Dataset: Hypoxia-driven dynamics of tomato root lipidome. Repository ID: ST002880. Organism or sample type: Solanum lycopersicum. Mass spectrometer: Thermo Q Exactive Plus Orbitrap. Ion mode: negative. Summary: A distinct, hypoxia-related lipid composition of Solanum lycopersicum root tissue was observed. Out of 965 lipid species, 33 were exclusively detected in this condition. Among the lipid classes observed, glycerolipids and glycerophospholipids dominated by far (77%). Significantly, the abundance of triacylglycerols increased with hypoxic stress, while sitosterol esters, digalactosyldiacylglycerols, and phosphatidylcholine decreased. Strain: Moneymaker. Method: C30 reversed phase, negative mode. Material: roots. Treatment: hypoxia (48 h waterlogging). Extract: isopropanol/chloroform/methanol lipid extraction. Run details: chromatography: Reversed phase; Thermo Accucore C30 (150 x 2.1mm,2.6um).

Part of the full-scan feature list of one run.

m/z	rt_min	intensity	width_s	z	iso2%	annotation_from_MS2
734.476	9.86	2.5e6	7	1	12	PE 36:6, C41H70NO8P [M-H]-
355.322	9.89	2.0e6	11	1	3
100.932	9.91	1.9e6	8	-	-
116.920	9.97	8.1e5	4	-	-
212.910	10.00	1.3e6	44	-	-
116.919	10.00	1.0e6	13	-	-
100.932	10.03	1.9e6	18	-	-
117.935	10.04	6.1e5	14	-	-
116.919	10.13	1.0e6	18	-	-
132.922	10.17	3.2e6	28	-	-
226.978	10.18	6.7e5	28	-	-
100.932	10.27	1.6e6	6	-	-
132.922	10.48	9.2e5	5	-	-
824.544	10.55	1.1e7	16	1	14	PC 36:5, C44H78NO8P [M+HCOO]-
132.922	10.57	7.6e5	3	-	-
819.527	10.61	2.4e6	7	1	15
831.503	10.64	4.4e6	7	1	13
857.518	10.64	9.4e5	7	1	16	PI 36:4, C45H79O13P [M-H]-
132.922	10.65	1.4e6	4	-	-
132.922	10.72	1.8e6	7	-	-
564.403	10.72	1.5e6	6	1	6
693.450	10.72	7.7e5	11	1	10
808.513	10.76	7.6e5	7	1	13
132.922	10.88	1.4e6	10	-	-
736.492	10.95	1.1e7	14	1	12	PE 36:5, C41H72NO8P [M-H]-
132.922	11.00	1.4e6	4	-	-
116.919	11.04	6.2e5	3	1	-
100.932	11.05	1.3e6	28	-	-
116.919	11.08	7.6e5	5	-	-
743.487	11.10	1.4e6	9	1	12	PG 34:3, C40H73O10P [M-H]-
132.922	11.15	2.3e6	10	-	-
116.919	11.15	7.7e5	8	-	-
100.932	11.19	1.6e6	12	-	-
132.922	11.20	2.3e6	2	-	-
156.980	11.20	6.0e5	15	-	-
826.529	11.21	1.5e6	11	1	14
132.922	11.22	1.9e6	2	-	-
758.542	11.23	1.2e7	16	1	12	C41H76NO11-
872.519	11.23	2.2e6	17	1	-
712.534	11.23	6.7e5	16	1	14
158.974	11.27	1.2e7	28	-	-
132.922	11.27	2.5e6	3	-	-
845.518	11.27	1.2e6	7	1	15	PI 35:3, C44H79O13P [M-H]-
156.980	11.27	6.4e5	14	1	12
159.974	11.28	1.4e6	28	1	1
116.919	11.34	8.9e5	6	-	-
112.984	11.37	2.2e7	15	1	-
115.919	11.37	7.7e6	30	-	-
144.922	11.37	6.5e6	29	-	-
116.927	11.37	4.0e6	30	-	-
132.922	11.37	2.6e6	12	-	-
100.932	11.37	1.6e6	13	-	-
145.922	11.37	7.4e5	16	-	-
212.910	11.40	1.0e6	9	-	-
116.919	11.40	9.0e5	7	1	30
226.978	11.41	6.0e5	8	-	-
116.920	11.43	6.8e5	5	-	-
132.922	11.61	6.4e5	7	-	-
826.560	11.70	1.5e7	15	1	14
788.545	11.70	7.3e5	16	-	-	PC 33:2, C41H78NO8P [M+HCOO]-
800.544	11.70	4.5e6	15	1	13	PC 34:3, C42H78NO8P [M+HCOO]-
833.518	11.76	6.9e6	6	1	13	PI 34:2, C43H79O13P [M-H]-
821.542	11.77	9.7e5	8	1	15
132.922	11.82	8.3e5	7	-	-
810.529	11.89	1.3e6	6	1	14
132.922	11.89	1.1e6	7	-	-
695.465	11.89	9.1e5	14	1	11	PA 36:4, C39H69O8P [M-H]-
100.932	11.90	6.5e5	10	-	-
772.558	11.94	2.1e6	7	1	13	C42H78NO11-
383.353	12.02	2.7e6	12	1	4
132.922	12.02	9.6e5	4	-	-
132.922	12.15	8.3e5	9	-	-
738.508	12.19	1.5e7	14	1	11	PE 36:4, C41H74NO8P [M-H]-
712.492	12.21	4.9e6	14	1	10	PE 34:3, C39H72NO8P [M-H]-
745.502	12.25	3.4e6	10	1	11	PG 34:2, C40H75O10P [M-H]-
132.922	12.30	9.8e5	5	-	-
840.576	12.35	9.6e5	8	1	16
814.560	12.42	2.7e6	11	1	13	PC 35:3, C43H80NO8P [M+HCOO]-
132.922	12.43	1.2e6	8	-	-
847.534	12.45	2.9e6	8	1	15	PI 35:2, C44H81O13P [M-H]-
700.492	12.49	9.4e5	13	1	11	PE 33:2, C38H72NO8P [M-H]-
100.932	12.56	9.3e5	19	-	-
132.922	12.59	1.7e6	12	-	-
132.922	12.67	1.8e6	2	-	-
740.546	12.68	1.9e6	8	1	11
144.922	12.72	4.2e6	24	1	1
132.922	12.72	1.9e6	6	-	-
212.910	12.72	6.5e5	15	-	-
116.919	12.72	6.1e5	9	1	25
112.984	12.73	2.2e7	32	1	-
158.974	12.73	7.0e6	22	-	-
115.919	12.73	5.4e6	23	-	-
116.927	12.73	2.9e6	24	1	5
100.932	12.73	1.1e6	12	-	-
159.974	12.73	8.0e5	22	1	-
726.508	12.79	1.1e6	15	1	12	C40H74NO8P [M-H]-
802.560	12.96	1.4e7	15	1	13
759.518	12.96	9.4e5	18	1	11	PG 35:2, C41H77O10P [M-H]-
823.557	13.04	1.0e6	12	1	16
961.610	13.06	8.1e5	8	-	-
112.984	13.08	8.9e6	2	1	-
132.922	13.09	6.1e5	4	-	-
786.529	13.14	1.1e6	8	1	12
112.984	13.16	1.2e7	5	1	-
828.576	13.18	3.5e6	10	1	14
643.526	13.22	2.5e6	15	1	8
575.538	13.23	8.5e6	12	1	7
132.922	13.25	7.2e5	7	-	-
689.516	13.27	7.0e5	10	1	16
671.466	13.29	1.0e6	15	1	10
132.922	13.30	1.1e6	7	-	-
100.932	13.30	6.0e5	18	-	-
797.604	13.31	6.1e5	15	1	-
132.922	13.44	8.8e5	5	-	-
132.922	13.51	8.9e5	3	-	-
714.508	13.53	2.0e7	14	1	11	PE 34:2, C39H74NO8P [M-H]-
721.502	13.53	1.1e6	6	1	11
132.922	13.53	9.2e5	3	-	-
740.523	13.64	1.7e6	10	-	-	PE 36:3, C41H76NO8P [M-H]-
741.527	13.67	7.5e5	10	-	-
816.576	13.70	5.4e6	11	1	14	PC 35:2, C43H82NO8P [M+HCOO]-
132.922	13.77	7.0e5	6	-	-
828.576	13.80	6.2e5	13	1	15
132.922	13.82	8.9e5	3	-	-
132.922	13.89	1.3e6	8	-	-
842.591	13.90	8.1e5	12	1	14
100.932	13.90	6.9e5	12	-	-
709.552	13.97	1.2e6	9	1	-
132.922	13.99	1.2e6	3	-	-
443.353	13.99	6.4e5	10	1	6
132.922	14.08	1.5e6	6	-	-
212.910	14.08	5.9e5	32	-	-
100.932	14.09	9.7e5	19	-	-
132.922	14.14	1.4e6	3	-	-
728.523	14.25	5.9e6	14	1	11	PE 35:2, C40H76NO8P [M-H]-
740.523	14.32	9.0e5	7	1	11	PE 36:3, C41H76NO8P [M-H]-
132.922	14.37	1.4e6	10	-	-
100.932	14.37	7.3e5	12	-	-
132.922	14.53	9.1e5	3	-	-
804.576	14.54	3.0e6	12	-	-
805.579	14.56	1.4e6	12	1	7
132.922	14.71	1.3e6	10	-	-
100.932	14.71	7.7e5	10	-	-
100.932	14.75	7.2e5	2	-	-
433.368	14.76	5.4e6	12	1	5	C28H49O3-
830.591	14.78	1.6e6	13	1	-	PC 36:2, C44H84NO8P [M+HCOO]-
132.922	14.79	1.3e6	2	-	-
547.361	14.79	1.1e6	14	-	-
132.922	14.83	1.8e6	3	-	-
158.974	14.91	7.5e6	23	1	-
144.922	14.91	5.6e6	16	1	-
116.927	14.91	3.5e6	23	-	-
132.922	14.91	2.3e6	7	-	-
100.932	14.91	1.4e6	15	-	-
159.974	14.91	9.0e5	15	-	-
226.978	14.91	8.1e5	16	-	-
145.922	14.91	6.4e5	17	-	-
116.919	14.91	7.5e5	16	1	14
115.919	14.94	6.4e6	16	1	1
212.910	14.94	1.1e6	11	-	-
716.523	15.12	1.2e6	13	-	-	PE 34:1, C39H76NO8P [M-H]-
830.591	15.13	3.2e6	13	1	13	PC 36:2, C44H84NO8P [M+HCOO]-
818.592	15.31	1.1e6	13	1	-
132.922	15.33	1.3e6	4	-	-
248.960	15.38	6.0e5	12	1	-
116.919	15.48	6.9e5	4	-	-
132.922	15.49	2.1e6	11	-	-
100.932	15.49	1.4e6	16	-	-
226.978	15.49	6.4e5	13	1	-
132.922	15.56	1.9e6	8	-	-
116.919	15.56	5.9e5	7	-	-
956.674	15.61	6.5e5	11	1	-
132.922	15.67	1.4e6	7	-	-
742.539	15.73	3.3e6	12	1	13
116.919	15.85	8.1e5	6	-	-
132.922	15.86	2.4e6	8	-	-
132.922	15.91	2.2e6	2	-	-
116.919	15.94	7.7e5	12	-	-
116.919	16.08	8.7e5	9	-	-
132.922	16.12	2.7e6	13	-	-
132.922	16.23	2.8e6	8	-	-
116.919	16.28	9.2e5	3	-	-
132.922	16.29	2.8e6	6	1	3
258.901	16.29	7.1e5	40	-	-
226.978	16.30	1.2e6	68	1	-
116.919	16.39	9.6e5	11	-	-
117.935	16.39	6.4e5	26	-	-
471.384	16.52	2.2e6	9	1	-
132.922	16.53	2.9e6	23	-	-
116.919	16.53	9.6e5	8	-	-
212.910	16.53	1.7e6	70	-	-
100.932	16.56	1.8e6	55	-	-
116.919	16.59	9.7e5	6	-	-
768.555	16.59	7.0e5	10	1	14	PE 38:3, C43H80NO8P [M-H]-
116.920	16.66	8.3e5	3	-	-
100.932	16.68	1.5e6	9	-	-
132.922	16.79	2.2e6	4	-	-
832.607	16.79	7.4e5	10	1	14
116.919	16.89	7.4e5	11	-	-
100.932	16.90	1.4e6	6	-	-
134.893	16.96	7.1e5	18	-	-
116.919	16.98	7.3e5	13	-	-
860.646	17.06	6.3e5	18	-	-	C47H90NO12-
932.675	17.09	8.6e5	9	1	18
100.932	17.15	1.6e6	17	-	-
116.919	17.21	9.1e5	4	-	-
117.935	17.22	6.4e5	6	-	-
132.922	17.23	2.6e6	31	-	-
116.919	17.27	8.9e5	19	-	-
858.622	17.44	7.3e5	11	1	14	PC 38:2, C46H88NO8P [M+HCOO]-
113.987	17.56	5.9e5	4	-	-
116.919	17.58	7.5e5	2	-	-
132.922	17.64	2.7e6	9	-	-
100.932	17.64	1.7e6	44	-	-
116.919	17.64	9.6e5	5	-	-
212.910	17.65	1.9e6	132	-	-
651.536	17.67	8.6e5	9	1	12
116.920	17.67	8.0e5	3	-	-
258.900	17.76	7.2e5	29	-	-
116.919	17.81	7.3e5	7	-	-
134.893	17.81	6.2e5	20	-	-
116.919	17.85	8.2e5	5	-	-
117.935	17.91	6.1e5	8	-	-
132.922	17.92	2.6e6	23	-	-
116.919	17.92	8.8e5	5	-	-
770.570	18.03	2.3e6	11	1	12
100.932	18.10	1.9e6	8	-	-
132.922	18.13	2.9e6	5	-	-
116.919	18.14	1.0e6	17	-	-
144.922	18.18	7.4e6	234	-	-
117.935	18.18	6.6e5	7	-	-
132.922	18.21	3.0e6	8	-	-
145.922	18.23	8.8e5	233	-	-
115.919	18.24	8.7e6	235	-	-
100.932	18.24	1.9e6	24	-	-
117.935	18.24	7.3e5	5	-	-
116.919	18.25	9.9e5	13	-	-
117.935	18.27	7.2e5	3	-	-
132.922	18.32	2.6e6	5	-	-
766.581	18.35	8.3e5	12	1	11
698.594	18.38	6.6e5	10	-	-	C41H80NO7-
132.922	18.41	2.7e6	5	-	-
116.919	18.44	8.6e5	9	-	-
113.987	18.44	5.9e5	6	-	-
132.922	18.48	2.5e6	3	-	-
842.591	18.51	9.8e5	13	1	-	C46H86NO10P [M-H]-
132.922	18.54	2.5e6	4	-	-
113.987	18.58	6.2e5	6	-	-
132.922	18.67	2.5e6	3	-	-
116.920	18.69	7.6e5	5	-	-
116.919	18.76	8.8e5	3	-	-
132.922	18.78	2.7e6	13	1	-
117.935	18.78	6.0e5	14	-	-
116.920	18.80	8.0e5	5	-	-
796.586	18.91	1.3e6	9	1	14	PE 40:3, C45H84NO8P [M-H]-
116.919	18.91	8.6e5	5	-	-
116.919	18.94	9.1e5	8	-	-
132.922	19.04	2.8e6	15	-	-
226.978	19.05	1.3e6	66	-	-
116.919	19.06	8.7e5	7	-	-
132.922	19.18	2.4e6	2	1	4
784.586	19.18	1.0e6	10	1	15	PE 39:2, C44H84NO8P [M-H]-
132.922	19.24	2.5e6	3	-	-
682.599	19.26	1.2e6	9	1	13
750.586	19.27	1.3e6	10	1	12
796.576	19.28	6.5e5	10	1	21
888.678	19.31	8.1e5	16	1	20	C49H94NO12-
116.927	19.32	4.9e6	234	-	-
100.932	19.32	1.9e6	52	-	-
132.922	19.36	2.9e6	24	-	-
159.974	19.36	1.2e6	235	-	-
116.919	19.36	9.8e5	25	-	-
117.935	19.38	6.6e5	14	-	-
158.974	19.41	1.1e7	235	-	-
116.920	19.58	7.5e5	3	-	-
886.654	19.73	1.3e6	10	1	17	PC 40:2, C48H92NO8P [M+HCOO]-
113.987	19.73	6.1e5	12	-	-
116.919	19.87	8.2e5	5	-	-
132.922	19.88	2.9e6	10	-	-
117.935	19.92	6.7e5	16	-	-
116.920	20.02	8.7e5	2	-	-
810.601	20.03	7.9e5	9	1	15	PE 41:3, C46H86NO8P [M-H]-
112.984	20.04	3.2e7	406	1	-
187.097	20.04	1.2e6	4	1	-
145.049	20.04	7.3e5	5	1	-
212.910	20.10	1.8e6	28	-	-
116.920	20.11	8.2e5	3	-	-
158.974	20.14	1.1e7	14	-	-
132.922	20.14	3.0e6	20	-	-
100.932	20.14	1.9e6	29	-	-
117.935	20.14	7.0e5	7	-	-
557.494	20.21	1.8e6	9	1	9
870.667	20.21	5.9e5	9	1	-	C49H92NO11-
798.602	20.29	3.5e6	11	1	-	PE 40:2, C45H86NO8P [M-H]-
116.920	20.38	6.0e5	4	-	-
764.602	20.44	7.7e5	7	1	12
696.615	20.44	6.9e5	8	1	11
117.935	20.45	6.4e5	10	-	-
132.922	20.51	2.7e6	30	-	-
212.910	20.51	1.9e6	23	-	-
100.932	20.51	1.8e6	31	-	-
226.978	20.51	1.2e6	20	-	-
116.919	20.51	9.0e5	19	1	-
145.922	20.51	8.1e5	27	1	-
144.922	20.53	6.9e6	30	1	2
117.935	20.53	6.2e5	4	-	-
726.625	20.71	1.5e6	8	1	12	C43H84NO7-
794.613	20.71	1.5e6	9	1	12
840.603	20.71	7.7e5	9	1	19
116.919	20.73	6.9e5	3	-	-
116.920	20.77	6.2e5	3	-	-
158.974	20.99	5.0e6	4	-	-
116.920	21.15	5.9e5	4	-	-
571.509	21.17	1.2e6	11	-	-
824.617	21.17	1.1e6	9	-	-	PE 42:3, C47H88NO8P [M-H]-
117.935	21.21	5.9e5	9	-	-
158.974	21.24	9.2e6	33	-	-
132.922	21.24	2.5e6	20	-	-
100.932	21.24	1.6e6	19	-	-
226.978	21.24	1.2e6	20	1	-
116.919	21.24	8.7e5	11	-	-
812.617	21.41	2.2e6	10	1	14	PE 41:2, C46H88NO8P [M-H]-
100.932	21.57	1.5e6	11	-	-
132.922	21.59	2.5e6	11	-	-
778.618	21.59	1.6e6	7	1	14
824.608	21.59	7.2e5	8	1	23
710.630	21.59	2.5e6	8	1	13	C43H84NO6-
113.987	21.87	6.3e5	30	-	-
914.686	21.94	8.5e5	11	1	19	PC 42:2, C50H96NO8P [M+HCOO]-
112.984	21.97	2.8e7	75	1	-
113.987	22.05	6.2e5	16	-	-
132.922	22.20	2.8e6	16	1	3
145.922	22.20	7.6e5	19	1	-
117.935	22.20	7.2e5	4	-	-
158.974	22.21	9.0e6	20	-	-
116.919	22.21	9.0e5	19	1	29
117.927	22.21	6.0e5	19	-	-
144.922	22.23	6.3e6	19	-	-
212.910	22.23	1.9e6	19	-	-
100.932	22.23	1.7e6	19	-	-
226.978	22.25	1.4e6	20	1	1
857.651	22.40	2.1e6	8	1	19
831.636	22.48	8.7e5	8	1	17
826.633	22.49	2.9e6	9	1	15	PE 42:2, C47H90NO8P [M-H]-
158.974	22.58	5.3e6	6	-	-
117.935	22.69	6.5e5	5	-	-
724.646	22.71	6.7e5	8	1	14	C44H86NO6-
117.935	22.85	6.9e5	15	-	-
158.974	22.86	9.9e6	24	1	3
115.919	22.86	8.5e6	25	-	-
144.922	22.86	7.1e6	24	1	2
116.927	22.86	5.2e6	25	-	-
132.922	22.86	3.1e6	25	-	-
100.932	22.86	2.0e6	25	-	-
226.978	22.86	1.7e6	25	-	-
159.975	22.86	1.1e6	27	1	-
116.919	22.86	9.7e5	24	1	16
145.922	22.86	8.2e5	25	1	-
117.927	22.86	6.3e5	24	1	4
212.910	22.88	2.0e6	25	-	-
871.667	23.10	7.7e5	9	-	-
857.651	23.14	1.5e6	8	1	18
845.651	23.14	6.0e5	9	1	18
158.974	23.39	7.8e6	10	1	-
116.927	23.39	4.3e6	28	-	-
132.922	23.39	2.4e6	28	-	-
212.910	23.39	1.7e6	14	-	-
115.919	23.40	6.7e6	27	-	-
144.922	23.40	5.4e6	16	-	-
226.978	23.40	1.2e6	12	1	-
159.975	23.40	9.5e5	29	-	-
116.919	23.40	7.7e5	15	1	-
145.922	23.40	6.4e5	15	1	-
113.987	23.40	6.4e5	19	-	-
100.932	23.41	1.5e6	13	-	-
840.649	23.49	1.0e6	10	1	16	PE 43:2, C48H92NO8P [M-H]-
158.974	23.67	8.3e6	19	-	-
226.978	23.67	1.7e6	8	1	1
116.919	23.67	7.1e5	11	-	-
859.667	23.82	2.4e6	7	1	18
248.960	23.99	6.4e5	17	1	-
113.987	23.99	6.1e5	10	-	-
212.910	24.06	2.2e6	20	-	-
113.987	24.06	6.5e5	10	-	-
116.920	24.09	6.9e5	3	-	-
158.974	24.12	7.7e6	24	1	3
144.922	24.12	5.4e6	22	1	1
116.927	24.12	4.1e6	23	-	-
132.922	24.12	2.3e6	23	-	-
226.978	24.12	2.1e6	19	1	-
100.932	24.12	1.5e6	23	-	-
159.975	24.12	8.5e5	24	-	-
116.919	24.12	7.6e5	7	-	-
145.922	24.12	6.6e5	22	1	-
115.919	24.14	6.4e6	23	1	3
854.664	24.36	1.0e6	8	1	17	C49H94NO8P [M-H]-
873.682	24.36	9.3e5	7	1	17
665.588	24.45	1.5e6	8	1	12
158.974	24.55	7.2e6	38	-	-
115.919	24.55	5.5e6	36	-	-
